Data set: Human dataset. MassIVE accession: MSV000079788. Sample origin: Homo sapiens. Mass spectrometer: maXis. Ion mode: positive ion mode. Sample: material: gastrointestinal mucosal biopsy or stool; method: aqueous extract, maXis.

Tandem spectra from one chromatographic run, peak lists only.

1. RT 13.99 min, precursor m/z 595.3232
strong (>30%): 595.324
medium (5-30%): 133.062 177.079
weak (<5%): 151.062 236.171 239.105 265.135 283.816 331.117 429.722 466.269 478.959 534.569 542.850 573.482 587.788 593.404

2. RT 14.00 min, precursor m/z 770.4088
strong (>30%): 770.409
medium (5-30%): 184.042 199.065 199.169 226.911 257.197 276.144 317.136 725.694 750.383
weak (<5%): 139.963 166.062 178.093 243.186 259.069 273.123 337.189 376.427 401.169 403.197 406.209 431.176 541.776 638.937 668.667 717.026 733.888 750.046

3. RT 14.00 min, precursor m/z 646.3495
strong (>30%): 646.350
medium (5-30%): 133.059 643.000 643.328 643.655 644.003 644.322 644.660
weak (<5%): 99.063 151.061 175.102 177.111 220.128 241.983 250.137 257.196 282.926 387.208 473.230 617.513 626.459

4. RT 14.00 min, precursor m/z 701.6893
strong (>30%): 697.869 698.375 698.873 699.378 701.689
medium (5-30%): 103.058 124.064 132.076 141.138 160.972 194.084 199.060 243.081 257.200 299.201 329.835 373.158 498.248 511.309 576.280 647.987 657.341 665.376 669.386 679.335 679.669 698.054 699.868

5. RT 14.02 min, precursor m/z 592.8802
strong (>30%): 102.056 118.960 133.069 195.096 239.119 241.191 283.223 389.204 415.895 459.244 479.208 589.347 589.659 589.994 590.371 590.659 591.333

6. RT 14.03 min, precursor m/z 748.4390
strong (>30%): 748.440
medium (5-30%): 191.105 224.108 235.145 347.205 349.854 353.204 422.230 447.237 493.794 511.327 642.862 682.404 682.929 701.456 701.720 702.071 702.384 714.892 720.421 724.415 726.069 726.406 727.403 745.733 746.078 746.203 746.773

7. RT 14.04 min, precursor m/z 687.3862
strong (>30%): 683.909 687.386
medium (5-30%): 96.911 117.076 133.070 157.085 166.072 186.101 199.182 206.145 331.168 371.192 373.165 445.222 459.243 467.755 502.792 533.278 659.380 664.572 668.334 684.401 684.691 684.888 685.406 685.463

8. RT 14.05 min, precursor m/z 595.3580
strong (>30%): 595.359
weak (<5%): 62.006 318.258 341.218 343.179 411.260 575.469 587.371 593.378 593.445

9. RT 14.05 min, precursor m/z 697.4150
strong (>30%): 697.414
weak (<5%): 141.146 177.090 199.069 205.122 213.134 309.199 383.236 420.208 431.207 453.246 453.307 507.520 525.292 572.859 601.661 621.348 621.901 624.884 672.715 679.379 694.050

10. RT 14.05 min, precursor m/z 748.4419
strong (>30%): 748.442
medium (5-30%): 117.080 147.079 199.183 235.149 387.190 389.169 432.330 503.263 701.393 745.750 745.911 746.074 746.401
weak (<5%): 99.108 166.070 191.112 242.151 299.151 395.488 403.190 476.242 505.265 564.323 612.824 684.568 697.941 745.084

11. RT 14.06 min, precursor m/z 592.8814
strong (>30%): 117.074 133.073 159.981 165.077 195.101 197.061 239.121 296.259 387.183 389.200 453.310 488.272 545.557 551.371 589.675 590.486 590.846 591.335

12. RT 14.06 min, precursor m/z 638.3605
strong (>30%): 638.365
medium (5-30%): 117.077 133.073 150.098 173.078 177.113 190.995 199.070 199.175 213.084 217.054 228.144 308.689 311.257 331.169 454.300 635.338
